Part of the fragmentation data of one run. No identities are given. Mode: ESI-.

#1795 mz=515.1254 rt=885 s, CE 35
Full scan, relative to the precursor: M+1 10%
497.2958 = 228
485.0132 = 177
453.2932 = 50
427.3672 = 30
425.1681 = 44
411.2477 = 204
381.0036 = 999
343.0062 = 109
341.2629 = 51
323.2349 = 113
321.2755 = 50
289.9187 = 63
233.0172 = 32
170.9382 = 42

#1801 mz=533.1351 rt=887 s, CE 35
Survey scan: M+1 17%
489.0086 = 41
445.9557 = 70
299.2794 = 52
191.1504 = 999
173.1083 = 41
171.1448 = 65

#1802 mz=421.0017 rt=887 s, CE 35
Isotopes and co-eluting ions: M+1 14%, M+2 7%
190.9720 = 999
172.9745 = 20

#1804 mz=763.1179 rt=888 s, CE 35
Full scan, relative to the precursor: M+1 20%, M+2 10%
735.1591 = 132
720.4803 = 148
558.9844 = 210
421.0813 = 999
317.0191 = 194

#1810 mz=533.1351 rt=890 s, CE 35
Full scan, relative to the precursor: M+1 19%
516.2671 = 235
433.3413 = 350
325.1243 = 506
234.9285 = 314
191.0914 = 999

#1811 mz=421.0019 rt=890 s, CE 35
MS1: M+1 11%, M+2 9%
190.9803 = 999

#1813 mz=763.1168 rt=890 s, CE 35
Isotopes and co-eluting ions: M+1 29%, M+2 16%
728.2661 = 163
718.3904 = 159
591.4041 = 92
587.2082 = 130
570.9196 = 41
421.2449 = 999
420.3264 = 52
321.1473 = 158
316.9128 = 221
301.2538 = 52
298.9671 = 154
297.1669 = 200

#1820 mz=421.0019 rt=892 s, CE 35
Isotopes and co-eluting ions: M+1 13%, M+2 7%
190.9812 = 999

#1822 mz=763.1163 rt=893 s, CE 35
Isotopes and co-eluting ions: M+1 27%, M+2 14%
745.2714 = 286
697.4373 = 85
570.9049 = 624
421.1386 = 999
340.7062 = 62
317.2004 = 132

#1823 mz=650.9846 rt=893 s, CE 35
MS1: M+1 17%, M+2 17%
459.0127 = 999

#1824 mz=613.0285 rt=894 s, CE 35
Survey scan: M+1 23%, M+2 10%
421.1041 = 999
403.2186 = 31
316.7109 = 20
305.9641 = 22

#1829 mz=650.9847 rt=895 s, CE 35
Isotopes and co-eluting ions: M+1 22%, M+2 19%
458.9872 = 999

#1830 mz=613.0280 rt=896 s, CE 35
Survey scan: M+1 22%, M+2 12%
421.1032 = 999
402.9891 = 51

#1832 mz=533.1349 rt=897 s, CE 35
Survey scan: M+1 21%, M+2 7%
516.7643 = 43
516.0004 = 46
491.2972 = 75
490.2787 = 143
487.7656 = 67
436.0513 = 999
430.7839 = 62
398.0817 = 39
391.8522 = 106
357.2897 = 46
341.9167 = 454
274.9897 = 66
192.1948 = 66
191.0432 = 141

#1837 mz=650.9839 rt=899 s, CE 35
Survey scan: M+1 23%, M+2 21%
458.9975 = 999

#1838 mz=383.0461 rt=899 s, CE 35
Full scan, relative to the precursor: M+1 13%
365.0244 = 474
341.0702 = 999
338.8976 = 194
336.9554 = 109
330.0159 = 57
323.0441 = 169
321.0861 = 107
292.8115 = 138
278.8831 = 278
277.1714 = 64
276.0189 = 80
241.2724 = 79
225.1509 = 166
190.9986 = 800

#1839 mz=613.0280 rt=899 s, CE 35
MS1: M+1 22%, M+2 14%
421.0289 = 999
403.0770 = 70

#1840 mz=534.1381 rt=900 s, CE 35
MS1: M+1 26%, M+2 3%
516.4915 = 24
436.0172 = 999
435.4128 = 122
400.3937 = 29
341.9755 = 307
254.0172 = 35
191.0307 = 52

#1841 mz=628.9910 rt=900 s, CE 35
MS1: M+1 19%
599.8447 = 24
566.4609 = 70
545.1114 = 69
537.9439 = 23
531.1010 = 32
506.3736 = 41
436.9857 = 999
419.0284 = 29
403.3938 = 37
394.9128 = 89
332.8404 = 33
314.8080 = 34
258.0826 = 71
229.0635 = 119

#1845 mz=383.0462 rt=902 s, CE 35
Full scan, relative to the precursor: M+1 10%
365.0344 = 130
341.0153 = 265
339.0541 = 172
323.2089 = 412
295.8325 = 47
295.0048 = 188
285.1472 = 144
279.0698 = 124
233.1390 = 24
190.9711 = 999

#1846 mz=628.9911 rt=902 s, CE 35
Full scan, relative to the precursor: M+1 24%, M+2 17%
542.9532 = 91
540.0535 = 59
470.3910 = 75
436.9586 = 999
333.0388 = 34
332.3129 = 38
286.2229 = 105
285.2971 = 121

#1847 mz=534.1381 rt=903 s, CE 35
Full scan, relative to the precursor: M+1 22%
435.8962 = 999
341.9463 = 237
191.1351 = 57

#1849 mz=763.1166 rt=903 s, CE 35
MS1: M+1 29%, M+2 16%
745.1232 = 291
704.4122 = 510
666.0662 = 140
630.4931 = 201
571.5891 = 917
534.5140 = 999
421.7295 = 240
384.8232 = 938

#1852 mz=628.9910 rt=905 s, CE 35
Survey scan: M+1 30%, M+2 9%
525.3517 = 24
442.9275 = 36
436.9253 = 999
418.9914 = 76
343.2379 = 25
287.3112 = 36
229.0265 = 42

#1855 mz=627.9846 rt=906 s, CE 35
585.6465 = 242
582.1532 = 265
541.2884 = 442
529.5423 = 189
495.7338 = 244
465.2217 = 262
438.2360 = 284
436.4319 = 454
435.1753 = 999
289.1408 = 491

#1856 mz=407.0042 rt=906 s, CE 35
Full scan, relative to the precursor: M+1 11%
389.0484 = 759
303.0815 = 999
285.0916 = 35
275.1168 = 103
233.0015 = 232
198.9898 = 45

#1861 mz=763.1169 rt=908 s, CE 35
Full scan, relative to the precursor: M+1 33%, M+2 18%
746.3727 = 153
702.8333 = 288
661.0695 = 999
571.6249 = 164

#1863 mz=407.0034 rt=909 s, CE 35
389.0167 = 685
371.1513 = 22
303.0171 = 999
285.0720 = 37
275.0473 = 123
232.9974 = 268
199.0122 = 45

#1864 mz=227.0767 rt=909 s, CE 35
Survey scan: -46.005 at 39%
181.0929 = 999

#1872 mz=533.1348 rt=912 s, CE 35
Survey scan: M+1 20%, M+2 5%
515.3870 = 328
489.2777 = 999
435.2825 = 455
228.0261 = 203
191.1521 = 342

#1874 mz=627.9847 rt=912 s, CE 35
609.8694 = 152
609.0150 = 248
583.2200 = 453
547.8505 = 207
538.0856 = 999
507.4016 = 181
494.0565 = 384
445.1593 = 892
436.0551 = 162
433.6619 = 578
387.3170 = 152
368.3404 = 154
360.9622 = 179

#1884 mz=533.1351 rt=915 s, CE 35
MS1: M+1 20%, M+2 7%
496.7710 = 447
489.2350 = 387
471.2219 = 277
462.1567 = 889
426.7194 = 999
340.9207 = 532

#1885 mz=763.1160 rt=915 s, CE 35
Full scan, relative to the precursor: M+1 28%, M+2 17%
571.4305 = 230
533.0677 = 118
512.0339 = 185
421.1030 = 999
255.0537 = 43

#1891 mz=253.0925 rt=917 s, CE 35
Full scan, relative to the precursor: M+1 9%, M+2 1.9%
207.1532 = 999

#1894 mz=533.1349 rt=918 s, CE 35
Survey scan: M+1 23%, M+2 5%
515.3487 = 402
514.7151 = 761
489.3224 = 209
429.0551 = 249
340.8875 = 154
317.1541 = 252
315.2114 = 173
298.8853 = 329
191.0780 = 999

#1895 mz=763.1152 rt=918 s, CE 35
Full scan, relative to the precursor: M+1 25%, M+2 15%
633.1051 = 367
553.0223 = 173
456.0217 = 602
420.9108 = 999
402.1779 = 155
344.0989 = 634

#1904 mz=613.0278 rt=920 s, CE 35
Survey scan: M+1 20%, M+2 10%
421.0940 = 999
403.0145 = 65

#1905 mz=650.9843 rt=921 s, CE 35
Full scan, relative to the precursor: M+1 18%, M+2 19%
458.9924 = 999

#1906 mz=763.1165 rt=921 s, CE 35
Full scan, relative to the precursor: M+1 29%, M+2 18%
665.0179 = 205
421.2726 = 999
402.7296 = 112

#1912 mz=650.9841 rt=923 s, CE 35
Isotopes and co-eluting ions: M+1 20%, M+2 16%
459.0649 = 999

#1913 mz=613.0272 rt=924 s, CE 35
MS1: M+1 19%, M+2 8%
421.0480 = 999
402.9467 = 57

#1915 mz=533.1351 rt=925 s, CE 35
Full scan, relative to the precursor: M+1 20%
516.1713 = 75
515.4101 = 24
491.2214 = 22
490.1649 = 73
436.0520 = 999
429.1306 = 23
342.0780 = 402
192.1074 = 32
191.0669 = 53

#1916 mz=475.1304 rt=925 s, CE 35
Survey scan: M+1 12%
456.9318 = 999
439.1291 = 47
430.9748 = 66
428.7882 = 24
412.9891 = 476
394.8507 = 26
386.9787 = 57
385.1277 = 71
371.0817 = 183
341.0246 = 151
203.7898 = 25
133.1174 = 37

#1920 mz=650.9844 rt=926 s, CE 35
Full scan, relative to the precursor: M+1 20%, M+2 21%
459.0521 = 999

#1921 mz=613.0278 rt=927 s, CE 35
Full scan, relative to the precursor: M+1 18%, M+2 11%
421.1375 = 999
402.9805 = 25
339.8876 = 20
338.9532 = 23
317.0363 = 33

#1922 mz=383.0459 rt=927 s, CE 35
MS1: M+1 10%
365.4019 = 127
364.6801 = 270
341.1233 = 607
335.0492 = 64
322.8973 = 59
321.0950 = 230
292.8798 = 196
285.2050 = 226
279.0849 = 188
276.8953 = 51
249.0203 = 51
190.9906 = 999
175.0896 = 168
174.1259 = 75

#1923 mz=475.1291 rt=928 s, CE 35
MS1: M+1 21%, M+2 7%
456.8530 = 999
438.8786 = 100
430.6768 = 46
413.0766 = 289
395.1436 = 24
386.7049 = 31
385.4594 = 37
376.3159 = 29
370.9361 = 98
357.0025 = 22
340.9050 = 51
340.1778 = 26
132.9479 = 24

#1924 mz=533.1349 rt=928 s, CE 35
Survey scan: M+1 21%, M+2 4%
515.6805 = 45
436.0253 = 999
400.0753 = 64
358.2866 = 34
341.8900 = 25
192.1270 = 59
191.1710 = 120

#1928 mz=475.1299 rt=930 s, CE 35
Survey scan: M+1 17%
457.0205 = 999
439.0515 = 35
431.0783 = 39
413.0884 = 162
395.0534 = 27
385.4517 = 44
371.1295 = 106
341.0219 = 62

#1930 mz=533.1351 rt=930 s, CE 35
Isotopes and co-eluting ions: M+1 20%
515.6708 = 73
498.0451 = 97
436.0555 = 999
428.2440 = 29
342.0034 = 222
341.2867 = 97
233.9393 = 31
192.0249 = 44
191.0502 = 221

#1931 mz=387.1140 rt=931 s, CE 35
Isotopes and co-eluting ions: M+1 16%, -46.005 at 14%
341.1731 = 999

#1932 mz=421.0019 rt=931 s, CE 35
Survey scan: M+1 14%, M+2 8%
403.9355 = 28
318.0526 = 24
192.0176 = 935
190.9927 = 999

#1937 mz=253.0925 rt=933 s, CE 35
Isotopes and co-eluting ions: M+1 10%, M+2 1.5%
236.2092 = 348
208.2330 = 601
157.0961 = 999
74.8789 = 264

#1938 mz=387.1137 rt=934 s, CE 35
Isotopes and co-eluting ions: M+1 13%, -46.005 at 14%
341.1602 = 999

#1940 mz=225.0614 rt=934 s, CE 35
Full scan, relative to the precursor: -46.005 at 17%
178.9952 = 999

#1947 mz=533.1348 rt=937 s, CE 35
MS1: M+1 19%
516.0773 = 42
398.7112 = 144
356.8356 = 180
191.1846 = 999

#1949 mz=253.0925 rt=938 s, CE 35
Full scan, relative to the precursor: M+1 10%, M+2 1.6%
236.1051 = 301
208.0447 = 999
207.0397 = 379
184.0629 = 301

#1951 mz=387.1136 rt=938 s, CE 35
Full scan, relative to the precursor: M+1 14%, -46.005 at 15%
341.1258 = 999

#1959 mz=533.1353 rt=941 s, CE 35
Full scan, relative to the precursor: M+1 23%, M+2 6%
489.2932 = 34
367.9218 = 63
357.0352 = 35
341.0691 = 25
325.0829 = 94
191.0396 = 999
172.9741 = 106

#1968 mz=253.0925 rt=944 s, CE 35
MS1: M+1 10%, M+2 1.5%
207.1314 = 999

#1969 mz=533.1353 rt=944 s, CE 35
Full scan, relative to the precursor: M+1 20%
357.1815 = 36
191.1271 = 999

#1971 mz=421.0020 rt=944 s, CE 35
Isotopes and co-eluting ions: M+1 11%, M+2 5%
403.0725 = 23
317.0388 = 22
191.0631 = 999
173.0320 = 26

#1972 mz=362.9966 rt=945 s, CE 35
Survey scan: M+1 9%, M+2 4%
190.9893 = 999
110.9768 = 46

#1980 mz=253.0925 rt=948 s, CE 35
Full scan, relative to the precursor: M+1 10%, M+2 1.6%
207.1156 = 999

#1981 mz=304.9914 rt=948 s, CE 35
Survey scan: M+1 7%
133.0263 = 999
114.9672 = 69

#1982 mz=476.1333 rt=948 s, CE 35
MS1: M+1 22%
458.0556 = 840
413.9816 = 102
410.1500 = 117
403.2611 = 157
396.2139 = 107
389.0210 = 999
378.1000 = 592
372.1864 = 776
371.2007 = 140
360.0547 = 69
291.2473 = 202
191.0214 = 386
134.0079 = 200
133.1011 = 290

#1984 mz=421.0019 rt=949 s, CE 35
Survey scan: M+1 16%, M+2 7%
403.0431 = 28
316.9221 = 43
286.9608 = 24
190.9608 = 999

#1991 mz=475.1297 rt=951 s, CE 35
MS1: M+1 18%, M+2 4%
457.8102 = 84
456.9273 = 999
438.7160 = 223
412.8926 = 209
394.9710 = 265
385.2122 = 195
370.9442 = 292
346.7674 = 94
341.7863 = 54
341.0453 = 500
329.1994 = 234
255.0760 = 68
246.9893 = 84
133.1298 = 789

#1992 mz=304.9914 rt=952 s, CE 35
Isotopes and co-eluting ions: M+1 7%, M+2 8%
132.9195 = 999
114.9687 = 86

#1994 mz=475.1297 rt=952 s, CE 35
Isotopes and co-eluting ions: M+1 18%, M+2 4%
459.2025 = 101
458.4153 = 334
457.6800 = 376
432.2126 = 274
389.3185 = 999
340.9976 = 77
191.0298 = 160

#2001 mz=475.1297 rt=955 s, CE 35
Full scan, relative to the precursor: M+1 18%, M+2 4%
457.1824 = 999
455.1008 = 33
429.1865 = 52
415.1889 = 134
386.0410 = 104
384.9958 = 37
377.1702 = 72
370.8353 = 44
341.0103 = 431
327.0827 = 45
299.2404 = 128
291.2957 = 67
209.8852 = 233
133.0674 = 410

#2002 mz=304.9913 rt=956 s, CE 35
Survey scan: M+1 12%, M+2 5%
132.9043 = 999
115.0190 = 69

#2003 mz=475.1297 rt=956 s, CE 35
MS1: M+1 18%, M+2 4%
458.1335 = 405
455.7974 = 493
432.3750 = 401
431.4527 = 999
410.2127 = 213
403.6938 = 479
400.3447 = 314
389.1278 = 703
386.0725 = 633
348.1150 = 326
342.0206 = 250
286.1179 = 212
272.1529 = 531
191.0970 = 505

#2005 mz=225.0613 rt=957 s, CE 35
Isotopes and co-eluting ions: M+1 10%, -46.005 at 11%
181.0484 = 999

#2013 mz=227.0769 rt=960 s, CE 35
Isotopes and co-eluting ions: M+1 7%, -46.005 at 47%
181.1124 = 999

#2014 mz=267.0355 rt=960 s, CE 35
223.2175 = 49
221.0694 = 337
207.1273 = 98
178.9443 = 43
176.9094 = 27
133.0195 = 999
114.9925 = 37

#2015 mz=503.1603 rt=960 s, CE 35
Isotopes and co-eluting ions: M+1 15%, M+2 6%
459.1349 = 299
405.2173 = 421
399.4430 = 297
388.3239 = 236
387.1925 = 234
369.0521 = 999
354.8394 = 265
342.0384 = 440
341.0103 = 242
331.1586 = 329
329.2856 = 359
326.9246 = 787
323.1342 = 428
191.1796 = 488

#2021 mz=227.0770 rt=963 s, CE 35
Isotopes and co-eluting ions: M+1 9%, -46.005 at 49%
181.0121 = 999

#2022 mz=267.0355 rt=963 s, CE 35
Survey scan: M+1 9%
248.9656 = 30
221.0339 = 475
191.0356 = 61
178.9677 = 29
161.0941 = 28
132.9318 = 999
104.9550 = 31

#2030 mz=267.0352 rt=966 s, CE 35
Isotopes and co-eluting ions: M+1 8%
223.1459 = 58
221.0784 = 508
207.1052 = 24
194.9735 = 29
174.8747 = 23
132.9969 = 999

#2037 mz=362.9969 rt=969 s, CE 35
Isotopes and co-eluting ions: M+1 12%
306.1859 = 21
303.0399 = 40
190.9797 = 999
133.0024 = 22
110.9944 = 46

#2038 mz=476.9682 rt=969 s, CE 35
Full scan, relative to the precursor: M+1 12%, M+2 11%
343.0831 = 350
305.0696 = 999

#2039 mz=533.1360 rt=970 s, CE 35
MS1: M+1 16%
515.3472 = 294
489.2838 = 386
473.1691 = 128
471.3071 = 147
443.0713 = 85
428.9395 = 249
420.9751 = 110
417.2297 = 326
398.8116 = 265
388.1998 = 232
307.0775 = 541
255.3208 = 318
191.1662 = 999
161.1205 = 85

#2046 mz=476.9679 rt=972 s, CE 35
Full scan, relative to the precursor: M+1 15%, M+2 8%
389.0687 = 22
343.1222 = 308
305.0559 = 999

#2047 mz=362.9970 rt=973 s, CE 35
345.0380 = 20
302.9754 = 51
191.0765 = 999
133.0404 = 26
110.9642 = 53

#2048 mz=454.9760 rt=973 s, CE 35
383.1754 = 41
321.0139 = 999

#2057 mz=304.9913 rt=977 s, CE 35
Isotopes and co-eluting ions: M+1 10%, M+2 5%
132.9294 = 999
114.9862 = 75

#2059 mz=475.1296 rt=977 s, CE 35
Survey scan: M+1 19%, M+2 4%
457.3860 = 162
456.3130 = 251
417.1888 = 123
415.3665 = 68
404.1510 = 74
389.2400 = 530
381.1486 = 109
360.1692 = 128
355.9913 = 185
342.0502 = 999
314.9942 = 43
306.0602 = 44

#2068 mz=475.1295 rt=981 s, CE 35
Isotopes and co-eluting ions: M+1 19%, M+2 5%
457.0167 = 488
413.8241 = 398
385.0177 = 403
383.3194 = 104
370.9521 = 71
360.1347 = 90
359.0056 = 117
341.1240 = 243
337.2371 = 91
329.1811 = 72
303.0444 = 83
281.2385 = 167
167.8923 = 270
133.0678 = 999

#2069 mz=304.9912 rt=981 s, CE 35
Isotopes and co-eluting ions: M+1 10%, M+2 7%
132.9107 = 999
114.9880 = 94

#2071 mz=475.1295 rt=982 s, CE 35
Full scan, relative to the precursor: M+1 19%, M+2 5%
431.3449 = 234
430.1939 = 72
395.2905 = 85
389.2161 = 999
385.2921 = 278
378.0818 = 150
356.2622 = 190
347.1773 = 101
341.9836 = 589
338.3058 = 122
300.1632 = 145
290.3432 = 72
279.0101 = 75
172.8425 = 102

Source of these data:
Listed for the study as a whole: Petroselinum crispum, blank sample
Mass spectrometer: LTQ-FT (Thermo Fisher Scientific)
Sample: organism: Petroselinum crispum; cultivar: Paramount; tissue: shoot
Dataset: LC-MS analysis of parsley
Repository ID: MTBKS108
